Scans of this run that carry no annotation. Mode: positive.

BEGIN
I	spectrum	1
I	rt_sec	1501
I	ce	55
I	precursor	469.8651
m/z | RA
384.1519 | 100
128.1203 | 95
372.0142 | 95
190.8727 | 89
148.0475 | 88
END

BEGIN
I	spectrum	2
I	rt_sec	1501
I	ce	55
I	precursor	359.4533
m/z | RA
297.4260 | 100
100.5060 | 96
63.3643 | 95
74.2668 | 85
57.9854 | 77
50.3840 | 74
END

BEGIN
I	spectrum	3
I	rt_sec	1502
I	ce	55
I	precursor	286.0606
m/z | RA
205.2564 | 100
51.8068 | 92
104.4560 | 90
152.3021 | 90
131.2565 | 89
153.5909 | 85
56.0331 | 84
83.6839 | 81
53.2277 | 72
END

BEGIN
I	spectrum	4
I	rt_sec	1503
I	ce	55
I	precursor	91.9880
m/z | RA
80.0247 | 100
75.2468 | 90
72.5329 | 86
81.9567 | 83
END

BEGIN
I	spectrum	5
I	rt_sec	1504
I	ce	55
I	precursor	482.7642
m/z | RA
91.9872 | 100
210.5161 | 99
257.4691 | 99
242.5716 | 95
150.2960 | 89
252.3821 | 89
89.9561 | 82
59.1834 | 78
54.7406 | 72
53.8681 | 69
END

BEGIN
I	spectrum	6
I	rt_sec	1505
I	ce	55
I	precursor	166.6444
m/z | RA
70.8399 | 100
70.9775 | 90
END

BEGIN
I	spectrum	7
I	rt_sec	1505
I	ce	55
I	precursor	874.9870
m/z | RA
578.8745 | 100
152.0677 | 97
298.7214 | 94
842.5604 | 94
298.2992 | 88
121.1561 | 87
732.8527 | 86
END

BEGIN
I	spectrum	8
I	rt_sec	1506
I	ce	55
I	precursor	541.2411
m/z | RA
508.0627 | 100
171.3567 | 84
94.8042 | 82
137.6263 | 81
335.3925 | 78
121.7431 | 74
74.2558 | 61
51.5056 | 60
61.8448 | 58
END

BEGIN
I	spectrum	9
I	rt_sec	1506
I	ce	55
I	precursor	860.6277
m/z | RA
169.8928 | 100
538.5127 | 89
257.1866 | 82
647.8787 | 81
END

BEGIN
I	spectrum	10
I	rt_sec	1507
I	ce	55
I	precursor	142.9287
m/z | RA
101.4724 | 100
86.7275 | 98
122.2914 | 95
60.9760 | 95
88.2002 | 92
133.4633 | 89
129.8446 | 87
51.8990 | 84
98.4131 | 84
76.6632 | 79
54.5189 | 74
END

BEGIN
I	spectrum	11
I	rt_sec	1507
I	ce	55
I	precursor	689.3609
m/z | RA
471.4010 | 100
77.9845 | 94
83.0547 | 91
95.8712 | 85
120.0770 | 79
END

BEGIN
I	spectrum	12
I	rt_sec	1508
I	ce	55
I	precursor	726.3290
m/z | RA
535.4769 | 100
595.5234 | 94
524.8066 | 88
159.0436 | 81
121.0039 | 79
199.2499 | 78
292.0708 | 76
91.0885 | 72
237.1434 | 71
END

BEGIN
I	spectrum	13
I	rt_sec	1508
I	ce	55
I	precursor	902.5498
m/z | RA
99.9109 | 100
102.0674 | 100
119.1332 | 99
338.2128 | 99
113.9632 | 95
107.0059 | 95
END

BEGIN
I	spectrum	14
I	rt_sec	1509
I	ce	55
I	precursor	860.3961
m/z | RA
220.1796 | 100
844.2574 | 92
519.9071 | 80
105.8831 | 61
END

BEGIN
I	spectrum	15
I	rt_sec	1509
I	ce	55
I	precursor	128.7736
m/z | RA
100.2395 | 100
60.5078 | 94
119.1626 | 87
53.3431 | 75
END

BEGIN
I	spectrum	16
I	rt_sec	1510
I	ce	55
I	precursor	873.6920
m/z | RA
345.3739 | 100
279.2214 | 90
190.2455 | 87
362.6864 | 86
802.4888 | 83
303.1153 | 81
373.4487 | 80
149.9883 | 79
END

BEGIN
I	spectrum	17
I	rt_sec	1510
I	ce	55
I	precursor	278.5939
m/z | RA
80.3682 | 100
112.1912 | 96
234.0408 | 95
61.5968 | 92
141.5703 | 90
217.5999 | 90
109.4971 | 89
276.2969 | 89
266.3946 | 86
END

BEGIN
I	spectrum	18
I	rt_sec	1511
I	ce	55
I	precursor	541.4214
m/z | RA
446.8586 | 100
488.4315 | 93
327.1836 | 87
152.9197 | 80
178.9395 | 72
92.0072 | 69
END

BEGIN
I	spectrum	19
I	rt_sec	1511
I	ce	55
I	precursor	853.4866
m/z | RA
462.8379 | 100
210.2345 | 85
87.0091 | 80
314.1389 | 75
END

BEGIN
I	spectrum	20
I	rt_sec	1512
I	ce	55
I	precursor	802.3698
m/z | RA
472.0710 | 100
108.3856 | 94
156.6232 | 93
62.1582 | 81
109.4243 | 78
80.2219 | 75
END

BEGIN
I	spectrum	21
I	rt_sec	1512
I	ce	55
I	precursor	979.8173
m/z | RA
499.9557 | 100
380.1190 | 99
501.2703 | 96
756.8022 | 94
79.0313 | 86
300.9893 | 77
102.0138 | 75
END

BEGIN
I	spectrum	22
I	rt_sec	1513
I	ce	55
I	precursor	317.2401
m/z | RA
144.8830 | 100
210.2299 | 92
127.8411 | 89
265.7486 | 88
143.0872 | 87
175.9904 | 85
172.9676 | 84
80.8786 | 82
52.0615 | 67
END

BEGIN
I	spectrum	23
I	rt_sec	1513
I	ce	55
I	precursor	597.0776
m/z | RA
423.4945 | 100
205.7733 | 98
306.3550 | 97
204.3279 | 90
71.2793 | 90
59.3472 | 83
END

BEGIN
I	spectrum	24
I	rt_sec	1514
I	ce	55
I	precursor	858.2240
m/z | RA
273.1041 | 100
610.0880 | 96
341.1521 | 96
109.9169 | 83
END

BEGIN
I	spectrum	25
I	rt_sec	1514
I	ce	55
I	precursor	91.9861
m/z | RA
83.8468 | 100
51.0216 | 94
50.4298 | 83
END

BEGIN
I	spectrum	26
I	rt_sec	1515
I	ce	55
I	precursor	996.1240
m/z | RA
916.1179 | 100
587.5034 | 97
442.6686 | 84
410.2440 | 83
340.9539 | 82
END

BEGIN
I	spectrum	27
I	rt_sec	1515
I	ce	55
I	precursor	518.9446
m/z | RA
132.1100 | 100
196.2894 | 99
100.2868 | 85
59.5710 | 80
146.6373 | 80
158.7282 | 80
66.6731 | 80
65.8499 | 67
END

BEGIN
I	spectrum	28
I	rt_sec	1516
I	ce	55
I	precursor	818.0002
m/z | RA
338.6893 | 100
175.9139 | 79
148.9221 | 78
59.9994 | 61
61.0186 | 55
END

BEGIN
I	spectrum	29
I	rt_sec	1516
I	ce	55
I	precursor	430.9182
m/z | RA
293.2134 | 100
301.0659 | 99
82.9398 | 91
61.0624 | 86
END

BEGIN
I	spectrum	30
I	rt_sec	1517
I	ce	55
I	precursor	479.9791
m/z | RA
465.3373 | 100
95.0667 | 94
439.4302 | 94
201.1055 | 94
242.7848 | 93
64.9990 | 86
55.0407 | 69
END

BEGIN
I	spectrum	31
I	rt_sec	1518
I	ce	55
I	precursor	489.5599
m/z | RA
352.9707 | 100
456.0621 | 98
147.0950 | 97
83.9376 | 90
83.9111 | 88
197.0514 | 85
59.0353 | 83
181.9067 | 81
END

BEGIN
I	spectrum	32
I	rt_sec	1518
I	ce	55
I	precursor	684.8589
m/z | RA
94.8834 | 100
92.3907 | 93
140.9749 | 86
183.0644 | 86
208.3425 | 85
124.2544 | 84
51.6062 | 79
END

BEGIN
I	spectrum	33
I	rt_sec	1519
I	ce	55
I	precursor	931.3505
m/z | RA
493.7610 | 100
527.5496 | 92
429.8853 | 91
494.7151 | 85
208.1426 | 84
67.1000 | 67
END

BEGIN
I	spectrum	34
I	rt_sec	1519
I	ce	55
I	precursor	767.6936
m/z | RA
528.4348 | 100
298.7145 | 84
231.5623 | 83
123.1212 | 79
167.7776 | 75
END

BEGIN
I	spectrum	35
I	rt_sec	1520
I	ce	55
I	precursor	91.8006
m/z | RA
79.0735 | 100
62.0245 | 100
57.0417 | 88
50.0411 | 76
END

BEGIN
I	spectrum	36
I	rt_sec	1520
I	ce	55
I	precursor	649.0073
m/z | RA
207.1848 | 100
64.0752 | 87
125.1587 | 87
201.8629 | 83
60.0079 | 77
END

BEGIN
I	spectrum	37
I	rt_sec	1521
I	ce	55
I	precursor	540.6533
m/z | RA
355.6562 | 100
68.0844 | 96
143.1184 | 90
192.1841 | 87
210.9361 | 87
184.9125 | 84
460.2280 | 82
238.8043 | 78
END

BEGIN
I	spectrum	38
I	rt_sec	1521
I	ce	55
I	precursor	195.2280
m/z | RA
55.2999 | 100
161.2195 | 96
168.8733 | 92
92.3014 | 88
67.9534 | 87
84.0363 | 86
65.7884 | 81
58.5985 | 70
END

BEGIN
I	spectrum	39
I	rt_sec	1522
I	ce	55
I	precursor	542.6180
m/z | RA
397.9291 | 100
108.0854 | 98
178.8649 | 93
236.2249 | 87
54.9644 | 71
END

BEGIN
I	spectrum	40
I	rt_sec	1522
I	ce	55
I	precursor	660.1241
m/z | RA
635.1899 | 100
481.0605 | 89
386.2050 | 87
652.3542 | 87
327.9571 | 83
154.8173 | 83
333.7958 | 82
134.8262 | 78
119.9363 | 77
289.8577 | 77
END

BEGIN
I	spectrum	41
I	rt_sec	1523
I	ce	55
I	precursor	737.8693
m/z | RA
386.0678 | 100
315.8968 | 99
99.0627 | 94
113.1407 | 89
89.9438 | 79
END

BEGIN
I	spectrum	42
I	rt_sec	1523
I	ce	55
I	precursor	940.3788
m/z | RA
133.5583 | 100
193.0973 | 96
81.8629 | 94
241.5119 | 93
74.8646 | 91
108.6004 | 88
222.9931 | 87
66.3372 | 86
84.4686 | 84
271.5198 | 84
69.2104 | 82
73.2667 | 81
72.9532 | 80
108.5923 | 79
95.4175 | 75
END

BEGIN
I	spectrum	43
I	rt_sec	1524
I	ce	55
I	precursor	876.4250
m/z | RA
584.4625 | 100
807.7473 | 98
631.6967 | 85
284.0548 | 84
201.8603 | 81
223.8976 | 73
END

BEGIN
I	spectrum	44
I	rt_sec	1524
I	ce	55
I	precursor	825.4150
m/z | RA
426.2151 | 100
511.3571 | 89
432.1810 | 89
330.9864 | 84
499.8085 | 84
283.0786 | 79
END

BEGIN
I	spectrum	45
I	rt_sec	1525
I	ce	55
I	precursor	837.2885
m/z | RA
639.1235 | 100
201.8254 | 82
77.3737 | 76
152.8601 | 75
END

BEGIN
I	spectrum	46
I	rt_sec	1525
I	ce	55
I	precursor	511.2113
m/z | RA
308.7430 | 100
302.9958 | 94
270.8939 | 90
89.0602 | 88
176.1438 | 85
339.3422 | 80
END

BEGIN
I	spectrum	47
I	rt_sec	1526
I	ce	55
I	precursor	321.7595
m/z | RA
86.6600 | 100
68.1820 | 90
286.9915 | 88
113.4135 | 87
79.3366 | 72
END

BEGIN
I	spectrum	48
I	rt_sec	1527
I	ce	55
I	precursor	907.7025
m/z | RA
811.6842 | 100
286.1677 | 99
809.7164 | 93
481.4742 | 83
197.8726 | 83
97.0939 | 82
79.9758 | 72
89.9479 | 70
END

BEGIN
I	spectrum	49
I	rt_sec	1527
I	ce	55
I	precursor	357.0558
m/z | RA
339.9079 | 100
130.1842 | 95
259.5150 | 88
96.7986 | 85
66.7734 | 75
84.6734 | 71
END

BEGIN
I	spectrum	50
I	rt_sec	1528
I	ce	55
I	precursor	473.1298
m/z | RA
437.2379 | 100
117.1595 | 96
177.1563 | 96
112.9480 | 92
89.9406 | 91
244.2477 | 87
54.9814 | 69
57.0659 | 66
END

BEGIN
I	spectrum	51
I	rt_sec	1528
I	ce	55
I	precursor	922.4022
m/z | RA
160.5420 | 100
164.3297 | 83
154.4226 | 79
86.9571 | 77
END

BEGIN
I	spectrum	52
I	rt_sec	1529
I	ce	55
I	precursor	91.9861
m/z | RA
87.8773 | 100
58.0807 | 93
END

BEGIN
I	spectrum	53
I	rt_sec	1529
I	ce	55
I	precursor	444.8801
m/z | RA
355.9165 | 100
138.0500 | 100
74.9322 | 93
206.9127 | 93
290.0693 | 92
175.2180 | 83
56.0871 | 71
END

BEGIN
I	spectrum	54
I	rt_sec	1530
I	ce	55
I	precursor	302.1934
m/z | RA
156.1281 | 100
84.9398 | 93
198.8155 | 84
222.2270 | 77
END

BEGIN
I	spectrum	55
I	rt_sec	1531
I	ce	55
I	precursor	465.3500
m/z | RA
293.8253 | 100
152.1516 | 100
58.1573 | 88
178.3372 | 86
65.7112 | 82
67.5364 | 81
61.7526 | 77
80.5385 | 74
55.2840 | 72
50.4523 | 68
END

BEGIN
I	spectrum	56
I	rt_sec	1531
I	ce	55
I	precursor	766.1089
m/z | RA
552.8554 | 100
88.0635 | 88
232.9876 | 84
171.1413 | 83
END

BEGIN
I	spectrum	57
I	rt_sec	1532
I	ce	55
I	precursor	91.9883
m/z | RA
79.9564 | 100
69.1027 | 97
80.9350 | 94
74.0505 | 94
64.0623 | 88
58.0541 | 85
65.9507 | 84
54.0752 | 79
59.9946 | 78
51.9453 | 78
71.0855 | 76
53.0388 | 75
END

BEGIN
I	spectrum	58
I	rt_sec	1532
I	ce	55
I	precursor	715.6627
m/z | RA
638.1259 | 100
363.1826 | 93
189.9859 | 86
190.9998 | 81
END

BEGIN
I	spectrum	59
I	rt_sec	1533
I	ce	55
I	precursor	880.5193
m/z | RA
800.4629 | 100
128.8392 | 84
63.0285 | 80
99.0160 | 78
END

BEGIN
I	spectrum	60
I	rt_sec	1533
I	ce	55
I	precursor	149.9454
m/z | RA
79.6148 | 100
147.9357 | 99
137.2885 | 96
106.2145 | 93
114.7439 | 93
146.8975 | 87
75.8549 | 83
76.7634 | 83
78.6693 | 79
END

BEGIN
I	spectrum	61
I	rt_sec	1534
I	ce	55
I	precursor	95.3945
m/z | RA
69.5118 | 100
87.3157 | 94
68.2310 | 92
74.1544 | 92
76.2928 | 91
55.5167 | 83
54.0462 | 79
53.1821 | 77
57.4940 | 74
END

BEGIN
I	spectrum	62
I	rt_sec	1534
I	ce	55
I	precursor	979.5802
m/z | RA
959.4290 | 100
680.7803 | 79
120.9768 | 71
243.7128 | 63
75.5319 | 52
END

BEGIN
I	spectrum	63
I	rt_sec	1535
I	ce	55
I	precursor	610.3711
m/z | RA
356.9896 | 100
437.0802 | 100
475.3282 | 99
374.9309 | 91
64.0085 | 80
END

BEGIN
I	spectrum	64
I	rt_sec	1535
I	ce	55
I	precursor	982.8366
m/z | RA
704.3823 | 100
640.9474 | 92
933.9793 | 88
769.8075 | 87
282.8483 | 83
403.3843 | 75
75.0158 | 66
157.0662 | 66
114.1087 | 63
301.0753 | 61
END

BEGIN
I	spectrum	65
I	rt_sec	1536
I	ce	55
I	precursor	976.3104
m/z | RA
359.3437 | 100
340.3046 | 100
369.6838 | 100
78.2461 | 89
78.6765 | 89
69.7643 | 77
END

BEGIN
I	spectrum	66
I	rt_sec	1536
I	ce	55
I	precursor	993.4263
m/z | RA
606.2789 | 100
81.9722 | 89
131.7644 | 88
72.4140 | 87
148.0353 | 85
161.3531 | 82
END

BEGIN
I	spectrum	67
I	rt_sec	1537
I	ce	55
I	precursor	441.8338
m/z | RA
334.0043 | 100
125.2724 | 100
142.7118 | 95
87.4361 | 93
67.9155 | 91
152.4312 | 89
153.6939 | 89
100.3438 | 88
78.2933 | 82
89.6397 | 81
56.6371 | 80
136.9110 | 79
50.6207 | 69
END

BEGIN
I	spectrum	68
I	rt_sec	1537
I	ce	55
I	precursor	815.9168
m/z | RA
147.8397 | 100
312.6875 | 91
334.0445 | 85
60.9599 | 72
END

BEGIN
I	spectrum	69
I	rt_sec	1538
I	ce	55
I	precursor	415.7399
m/z | RA
316.3201 | 100
91.9875 | 95
142.8639 | 89
68.0374 | 87
63.8922 | 86
68.0564 | 80
57.8905 | 71
END

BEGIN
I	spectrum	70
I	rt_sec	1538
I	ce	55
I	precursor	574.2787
m/z | RA
321.3145 | 100
317.7367 | 94
156.8282 | 92
205.8512 | 92
553.6819 | 91
183.8940 | 87
306.7736 | 82
97.0357 | 75
69.0632 | 75
60.0851 | 71
END

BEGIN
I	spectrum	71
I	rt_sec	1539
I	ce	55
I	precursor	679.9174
m/z | RA
356.3715 | 100
225.8405 | 81
435.8795 | 79
70.0597 | 74
80.9505 | 69
END

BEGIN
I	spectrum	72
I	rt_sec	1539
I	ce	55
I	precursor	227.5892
m/z | RA
208.9048 | 100
81.4416 | 93
86.7537 | 90
105.3210 | 87
159.5941 | 87
62.1810 | 86
167.7130 | 85
71.2663 | 85
74.1746 | 83
68.7611 | 69
END

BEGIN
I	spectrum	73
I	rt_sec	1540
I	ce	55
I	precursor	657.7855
m/z | RA
596.1805 | 100
462.6557 | 81
82.6527 | 77
215.1062 | 75
53.4709 | 66
END

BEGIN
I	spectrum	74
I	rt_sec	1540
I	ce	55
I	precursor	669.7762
m/z | RA
623.8929 | 100
646.4350 | 98
201.2360 | 87
73.8927 | 81
END

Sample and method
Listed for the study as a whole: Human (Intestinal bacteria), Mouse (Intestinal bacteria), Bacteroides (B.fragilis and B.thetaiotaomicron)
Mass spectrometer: Thermo Q-Exactive HF
Method: Fmoc-derivatization-LC-HRMS
Time: 24 h
Material: culture medium supernatant
Treatment: 13C-labelled inulin tracer
Study: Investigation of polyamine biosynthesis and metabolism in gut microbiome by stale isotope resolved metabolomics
